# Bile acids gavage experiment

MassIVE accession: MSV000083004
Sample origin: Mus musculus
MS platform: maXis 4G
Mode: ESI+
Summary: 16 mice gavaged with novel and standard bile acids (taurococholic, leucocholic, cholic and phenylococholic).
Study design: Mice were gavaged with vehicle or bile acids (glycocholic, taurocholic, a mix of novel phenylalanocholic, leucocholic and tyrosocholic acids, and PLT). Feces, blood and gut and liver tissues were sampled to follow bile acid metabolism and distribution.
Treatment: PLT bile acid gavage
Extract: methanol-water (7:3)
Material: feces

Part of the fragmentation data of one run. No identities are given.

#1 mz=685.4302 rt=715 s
strong (>30%): 685.4298
weak (<5%): 123.0454 137.0602 149.0189 167.0497 191.0605 195.1004 209.1243 221.0883 235.1370 251.1281 253.0116 253.1313 293.0826 298.2744 321.1524 351.1721 365.2135 373.1837 383.1480 415.0912 439.2295 441.0417 447.3503 494.2272 497.2668 552.3383 683.5527

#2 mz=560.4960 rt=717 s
strong (>30%): 560.4941
medium (5-30%): 90.9809 123.0410 132.9941 135.0044 149.0767 178.0171 189.0903 211.0980 354.9998
weak (<5%): 101.0565 193.0831 226.9467 241.0085 251.1308 355.1757 501.4462 558.4783

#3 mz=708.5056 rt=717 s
strong (>30%): 184.0746 495.2596 551.3245 607.3842 608.3871 663.4488 664.4482
medium (5-30%): 439.2019 496.2601 512.2253 551.2731 552.3249 609.3886 639.4967 660.9899 665.4500
weak (<5%): 158.9612 185.0791 211.0938 250.1142 294.1355 421.2443 495.2133 495.3792 519.3650 560.4962 662.4343 708.4998

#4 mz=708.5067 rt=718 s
strong (>30%): 495.2595 551.3258 552.3269 607.3815 608.3886 663.4465 664.4525
medium (5-30%): 184.0735 439.1956 496.2644 553.3259 609.3990 639.4910 665.4459
weak (<5%): 134.9984 185.0746 189.0504 223.0981 237.1099 298.9659 362.9279 440.2057 441.2025 497.2905 607.2942 608.3105 664.3983 706.5220

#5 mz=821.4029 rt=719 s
strong (>30%): 685.4296 686.4290
medium (5-30%): 89.0638 99.0438 137.0608 156.1398 176.0657 177.0557 197.0719 218.9122 293.1294 312.0422 339.0063 434.9019 498.2152 560.4992 571.4720 695.4631 754.5485 755.5319

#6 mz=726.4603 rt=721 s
strong (>30%): 685.4312 686.4346
medium (5-30%): 687.4365
weak (<5%): 703.4451

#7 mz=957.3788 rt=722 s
strong (>30%): 226.9486 295.1471
medium (5-30%): 158.9668 293.0814 293.1390 293.1688 294.1382 296.1513 297.1685 685.4269 754.4939 754.5346 755.5212
weak (<5%): 123.0439 269.1387 291.1248 294.9348 296.1182 297.1334 299.1435 354.9077 363.2452 381.1490 381.1769 430.9148 717.5623

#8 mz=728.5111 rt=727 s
strong (>30%): 685.4295 686.4335
medium (5-30%): 184.0741 687.4341
weak (<5%): 146.9821 171.0383 237.1026 425.2070 523.4797 685.3167 688.4391 703.4445 728.5178

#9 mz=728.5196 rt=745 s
strong (>30%): 146.9830 184.0720 685.4315 686.4297
medium (5-30%): 138.9478 210.1588 211.2112 223.0870 226.9497 235.0900 251.0746 251.1218 277.1439 338.2683 341.1434 367.1563 381.0479 545.4402 545.4833 669.4427 687.4381 704.4346
weak (<5%): 337.1549 380.2667 725.3908

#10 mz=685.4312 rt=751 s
strong (>30%): 685.4345
medium (5-30%): 135.0048 145.1224 155.1094 193.0855 226.9465 238.1271 250.2184 251.1258 281.1037 385.2201 485.0977 615.4948 616.5191 616.6036 617.5557
weak (<5%): 137.0647 182.0842 198.9666 257.0339 325.1546 363.1617 613.3669 616.4818 617.1196

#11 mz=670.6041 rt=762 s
strong (>30%): 670.6035
medium (5-30%): 139.0370 172.0313 177.0966 181.0871 252.1268 262.0434 279.1293 294.1669 311.2929 312.2925 319.1763 329.1557 366.2420 492.9207 513.4617 668.5356 668.5848

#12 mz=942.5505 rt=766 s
strong (>30%): 226.9513
medium (5-30%): 158.9627 228.9595 294.9367 670.6068 671.6021 804.5540 805.5421 875.7015
weak (<5%): 175.0272 183.0487 231.0565 271.1158 312.0356 335.2339 371.0697 423.0630 600.5231 621.4647 745.4719 775.3622 807.5664 809.1600

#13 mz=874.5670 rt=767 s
strong (>30%): 158.9648 226.9494
medium (5-30%): 90.9803 146.9823 227.9507 621.4769 670.6080 745.4894 804.5452 805.5464
weak (<5%): 132.9886 192.0302 223.1039 231.0645 249.1759 259.0834 309.1312 313.1156 326.9898 341.1529 437.2315 622.5040 737.5714 745.4318 747.4260 806.5460 806.9843 872.5978

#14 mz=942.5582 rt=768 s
strong (>30%): 226.9496
medium (5-30%): 158.9648 226.9183 279.1187 294.9401 670.6067 671.6112 745.4796 804.5517 806.5157 875.7243
weak (<5%): 123.0398 135.0039 139.0754 159.1420 162.0562 227.9527 270.9872 293.0916 392.2202 409.1332 445.3696 457.2260 472.0764 621.4835 669.3330 672.6136 876.7324

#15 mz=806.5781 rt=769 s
strong (>30%): 670.6088 671.6142
medium (5-30%): 86.1031 146.9824 184.0730 599.4843 621.4821 622.4985 623.5150 672.6151 745.4746 804.5403 806.5777
weak (<5%): 87.1041 132.9834 191.1128 203.1895 217.0893 239.1197 270.9764 313.2659 316.3101 441.0891 503.2418 626.5348 743.9065 746.4735 747.4774

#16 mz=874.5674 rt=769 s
strong (>30%): 158.9673 226.9498
medium (5-30%): 159.9694 227.9561 311.1532 441.2066 486.3443 521.3096 621.4816 670.6292 745.4651 804.5524 805.5547 806.5565
weak (<5%): 86.1051 132.1087 177.0903 178.1173 197.0851 209.1480 217.1073 261.0585 395.1992 413.1779 600.4721 671.6187 746.5136 871.6771

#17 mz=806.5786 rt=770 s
strong (>30%): 670.6059 671.6156
medium (5-30%): 86.0898 146.9825 184.0737 226.9507 621.4802 622.4797 668.6122 671.5528 672.6214 739.3629 745.4794 804.5444
weak (<5%): 65.9489 133.1054 215.1036 235.1387 327.1201 350.2376 441.2130 441.2690 512.9586 599.4265 599.5037 601.5112 623.4937 746.4649

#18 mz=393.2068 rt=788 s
strong (>30%): 393.2082
medium (5-30%): 124.0524 157.0594 179.0755 318.1704 333.1641 391.1537

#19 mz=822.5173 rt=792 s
strong (>30%): 146.9839 184.0735 571.4636 695.4595 754.5287 755.5402
medium (5-30%): 143.1120 167.9846 186.0776 194.1234 310.9223 361.0938 477.3165 521.2895 524.9265 549.4957 550.4929 560.5101 572.4652 590.9491 658.4828 696.4678 696.6039 697.4665 739.8317 756.5443 820.5072 822.5134

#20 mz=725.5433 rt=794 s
strong (>30%): 146.9843 361.2703 523.4728 542.4839 545.4438 669.4418
medium (5-30%): 81.0779 86.1010 133.0995 143.0758 164.0111 184.0711 187.1593 226.9514 279.2708 337.2795 339.2875 362.2705 364.2642 413.2023 543.4983 546.4566 585.5300 666.4908 668.4955 670.4469 679.4562 725.5523

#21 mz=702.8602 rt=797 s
strong (>30%): 226.9497
medium (5-30%): 158.9642 184.0704 362.9203
weak (<5%): 86.1035 90.9803 181.0770 185.0805 200.9549 226.8764 227.9556 228.9626 233.7878 281.1421 294.9406 298.9161 336.9252 363.9352 430.9010 498.2543 498.9023 584.3252
